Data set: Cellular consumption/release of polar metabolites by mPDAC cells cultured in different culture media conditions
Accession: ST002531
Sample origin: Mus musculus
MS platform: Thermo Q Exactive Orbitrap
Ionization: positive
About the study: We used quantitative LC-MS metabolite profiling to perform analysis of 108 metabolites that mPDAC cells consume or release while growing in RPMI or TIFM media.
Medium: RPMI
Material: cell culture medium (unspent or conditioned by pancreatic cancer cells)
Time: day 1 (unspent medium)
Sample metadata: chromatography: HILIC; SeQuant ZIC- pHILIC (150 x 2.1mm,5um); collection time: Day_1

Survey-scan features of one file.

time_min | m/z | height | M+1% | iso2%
6.90 | 104.053 | 1.8e6 | - | -
6.92 | 151.058 | 1.3e6 | - | -
6.94 | 205.098 | 2.6e7 | 11 | 1
6.94 | 188.071 | 1.7e7 | 11 | 1
6.94 | 150.053 | 1.6e6 | - | -
6.94 | 150.067 | 7.9e5 | - | -
6.94 | 146.060 | 7.0e5 | - | -
6.98 | 150.054 | 1.1e6 | - | -
7.14 | 104.071 | 1.0e7 | - | -
7.20 | 263.132 | 8.5e5 | - | -
7.22 | 130.050 | 3.4e6 | 5 | -
7.22 | 135.067 | 2.7e6 | - | -
7.24 | 280.140 | 2.9e7 | 12 | 1
7.24 | 104.071 | 1.2e7 | - | -
7.26 | 262.129 | 7.6e6 | - | -
7.30 | 367.151 | 2.5e6 | 20 | 3
7.32 | 165.097 | 1.1e7 | - | -
7.32 | 147.086 | 4.4e6 | - | -
7.38 | 196.111 | 6.5e5 | - | -
7.44 | 344.135 | 1.2e6 | 20 | -
7.46 | 139.051 | 9.3e6 | 6 | -
7.46 | 190.108 | 5.4e6 | - | -
7.48 | 157.074 | 9.3e5 | - | -
7.50 | 104.071 | 1.3e7 | - | -
7.54 | 163.081 | 2.5e6 | - | -
7.58 | 261.091 | 1.1e6 | 11 | 6
7.60 | 265.159 | 5.6e6 | - | -
7.60 | 263.152 | 1.1e6 | - | -
7.62 | 72.081 | 5.8e6 | - | -
7.62 | 136.107 | 1.5e6 | - | -
7.68 | 123.103 | 4.5e6 | - | -
7.70 | 118.087 | 1.5e8 | 5 | -
7.70 | 72.081 | 7.4e6 | 4 | -
7.70 | 194.085 | 1.5e6 | - | -
7.72 | 159.113 | 3.2e6 | 7 | -
7.74 | 251.119 | 4.6e6 | - | -
7.74 | 232.118 | 7.1e5 | 17 | -
7.76 | 278.124 | 1.5e8 | 12 | 1
7.76 | 260.114 | 2.5e7 | 11 | 1
7.76 | 300.106 | 7.7e5 | 17 | -
7.76 | 242.103 | 7.1e5 | 17 | -
7.78 | 121.088 | 1.2e6 | - | -
7.90 | 70.065 | 7.9e6 | - | -
7.90 | 74.079 | 1.3e6 | - | -
7.92 | 83.061 | 1.5e6 | - | -
7.94 | 116.084 | 1.8e6 | - | -
7.94 | 116.063 | 9.9e5 | - | -
7.94 | 116.064 | 9.8e5 | - | -
7.98 | 183.116 | 8.1e6 | - | -
7.98 | 116.058 | 2.0e6 | - | -
7.98 | 121.100 | 7.9e5 | - | -
7.99 | 70.065 | 1.5e7 | - | -
7.99 | 74.079 | 4.4e6 | - | -
7.99 | 122.085 | 6.9e5 | - | -
8.01 | 116.071 | 7.5e8 | 0 | -
8.01 | 117.074 | 4.4e7 | 2 | 1
8.01 | 157.098 | 5.1e6 | 8 | -
8.01 | 241.168 | 7.6e5 | - | -
8.03 | 121.088 | 2.8e8 | 0 | -
8.03 | 120.084 | 8.9e6 | - | -
8.03 | 231.134 | 6.8e6 | 10 | -
8.03 | 236.151 | 4.6e6 | 7 | -
8.03 | 162.114 | 1.9e6 | - | -
8.05 | 116.067 | 5.0e6 | - | -
8.05 | 116.076 | 3.2e6 | 13 | 91
8.05 | 327.159 | 1.5e6 | 13 | -
8.05 | 116.079 | 1.0e6 | - | -
8.05 | 71.069 | 7.1e5 | - | -
8.07 | 116.075 | 6.3e6 | 7 | 46
8.07 | 121.092 | 2.3e6 | - | -
8.07 | 116.065 | 2.1e6 | - | -
8.07 | 116.061 | 1.1e6 | - | -
8.07 | 116.088 | 7.9e5 | - | -
8.09 | 122.081 | 1.4e7 | 4 | -
8.09 | 116.080 | 9.0e5 | - | -
8.11 | 438.228 | 1.6e6 | - | -
8.13 | 104.071 | 1.0e7 | - | -
8.13 | 197.151 | 1.4e6 | - | -
8.15 | 155.093 | 1.3e6 | - | -
8.15 | 361.120 | 1.1e6 | - | -
8.15 | 509.222 | 9.7e5 | - | -
8.15 | 449.120 | 7.6e5 | - | -
8.17 | 345.146 | 1.8e7 | 1 | 2
8.17 | 344.150 | 4.3e6 | - | -
8.17 | 323.164 | 2.5e6 | - | -
8.17 | 158.093 | 2.1e6 | - | -
8.17 | 510.218 | 2.0e6 | - | -
8.17 | 339.195 | 1.8e6 | - | -
8.17 | 139.098 | 7.9e5 | - | -
8.17 | 444.165 | 7.6e5 | - | -
8.19 | 340.191 | 8.1e6 | 2 | 3
8.19 | 221.102 | 1.8e6 | - | -
8.19 | 279.093 | 1.7e6 | - | -
8.19 | 504.239 | 1.5e6 | 18 | -
8.19 | 175.119 | 1.3e6 | - | -
8.19 | 179.072 | 1.1e6 | - | -
8.21 | 180.075 | 3.3e7 | - | -
8.21 | 105.043 | 2.3e6 | 7 | -
8.21 | 147.044 | 1.1e6 | - | -
8.23 | 182.082 | 6.5e7 | 10 | -
8.23 | 165.055 | 6.6e6 | 10 | -
8.23 | 366.116 | 1.1e6 | - | -
8.23 | 123.044 | 9.9e5 | 10 | -
8.23 | 191.111 | 9.7e5 | - | -
8.25 | 136.076 | 7.6e6 | - | -
8.25 | 234.078 | 4.7e6 | 8 | -
8.25 | 284.049 | 1.8e6 | - | -
8.25 | 223.108 | 1.0e6 | 13 | -
8.27 | 326.124 | 1.1e6 | - | -
8.29 | 344.135 | 8.3e6 | 11 | 2
8.35 | 104.071 | 1.5e7 | - | -
8.45 | 104.071 | 1.5e7 | - | -
8.45 | 221.125 | 6.7e5 | - | -
8.47 | 148.043 | 9.8e5 | 7 | 5
8.57 | 104.071 | 1.5e7 | - | -
8.63 | 399.177 | 9.9e5 | - | -
8.67 | 194.118 | 1.4e6 | - | -
8.69 | 171.070 | 1.9e7 | 0 | 4
8.69 | 328.107 | 1.5e6 | 12 | 5
8.69 | 154.044 | 1.2e6 | - | -
8.69 | 274.093 | 8.9e5 | 13 | -
8.69 | 193.052 | 7.9e5 | - | -
8.71 | 166.054 | 6.5e6 | 6 | 4
8.71 | 108.084 | 1.6e6 | - | -
8.71 | 314.085 | 7.2e5 | 12 | -
8.77 | 106.087 | 7.9e5 | 5 | -
8.81 | 235.121 | 1.6e6 | - | -
8.83 | 104.071 | 1.6e7 | 4 | -
8.99 | 309.130 | 6.8e5 | 13 | -
9.05 | 264.108 | 6.6e5 | 12 | -
9.15 | 713.067 | 1.6e6 | 10 | 78
9.15 | 711.070 | 1.2e6 | 12 | -
9.15 | 717.061 | 7.9e5 | 7 | 36
9.23 | 282.119 | 2.8e6 | 12 | -
9.23 | 180.108 | 2.8e6 | - | -
9.23 | 174.088 | 2.0e6 | - | -
9.23 | 276.108 | 1.1e6 | 15 | -
9.25 | 137.083 | 1.6e7 | - | -
9.25 | 294.119 | 5.8e6 | 13 | 2
9.25 | 119.072 | 8.9e5 | - | -
9.27 | 318.130 | 6.6e6 | 14 | 2
9.27 | 130.107 | 3.0e6 | - | -
9.27 | 102.055 | 2.0e6 | - | -
9.29 | 148.118 | 1.8e7 | - | -
9.29 | 110.071 | 1.7e6 | - | -
9.35 | 120.066 | 7.3e7 | 4 | 1
9.35 | 124.079 | 7.6e6 | - | -
9.35 | 214.091 | 1.8e6 | 7 | -
9.35 | 74.060 | 1.8e6 | - | -
9.37 | 213.099 | 2.8e6 | 11 | 5
9.37 | 156.082 | 2.6e6 | - | -
9.37 | 156.068 | 9.0e5 | - | -
9.37 | 162.103 | 6.9e5 | - | -
9.39 | 157.074 | 3.1e6 | 8 | -
9.39 | 178.059 | 1.4e6 | - | -
9.39 | 163.094 | 8.8e5 | - | -
9.41 | 156.077 | 3.2e8 | 7 | -
9.41 | 162.097 | 9.2e7 | - | -
9.41 | 110.072 | 3.1e6 | 8 | -
9.41 | 190.108 | 3.0e6 | - | -
9.43 | 161.094 | 3.3e6 | - | -
9.43 | 132.077 | 1.7e6 | - | -
9.43 | 82.053 | 6.6e5 | - | -
9.45 | 115.088 | 2.4e6 | - | -
9.45 | 199.111 | 1.0e6 | - | -
9.45 | 156.097 | 6.9e5 | - | -
9.47 | 301.172 | 4.2e6 | - | -
9.49 | 265.134 | 3.5e6 | - | -
9.49 | 156.072 | 1.7e6 | - | -
9.49 | 246.170 | 8.1e5 | - | -
9.51 | 266.138 | 6.0e7 | 0 | 1
9.51 | 132.061 | 2.7e6 | - | -
9.51 | 288.119 | 9.3e5 | - | -
9.51 | 370.111 | 7.5e5 | - | -
9.52 | 132.071 | 3.5e6 | - | -
9.52 | 258.111 | 3.3e6 | 9 | -
9.52 | 133.063 | 1.5e6 | - | -
9.52 | 132.082 | 1.2e6 | - | -
9.54 | 310.133 | 6.5e6 | 15 | -
9.54 | 273.109 | 1.4e6 | - | -
9.54 | 173.092 | 7.6e5 | - | -
9.56 | 132.066 | 4.7e8 | 6 | 1
9.56 | 86.060 | 2.5e6 | - | -
9.56 | 114.055 | 7.0e5 | - | -
9.56 | 90.055 | 6.8e5 | - | -
9.58 | 93.065 | 2.6e7 | - | -
9.60 | 309.130 | 5.8e7 | - | -
9.60 | 291.119 | 2.6e6 | - | -
9.60 | 343.154 | 8.7e5 | 21 | -
9.62 | 212.096 | 4.0e7 | - | -
9.62 | 391.102 | 4.7e6 | 14 | 4
9.62 | 234.078 | 1.6e6 | - | -
9.62 | 194.085 | 1.5e6 | - | -
9.62 | 390.106 | 1.0e6 | - | -
9.62 | 134.092 | 9.2e5 | - | -
9.64 | 217.130 | 8.0e6 | 9 | -
9.64 | 129.066 | 5.6e6 | - | -
9.64 | 134.083 | 5.1e6 | - | -
9.64 | 244.080 | 1.7e6 | - | -
9.64 | 105.043 | 9.3e5 | - | -
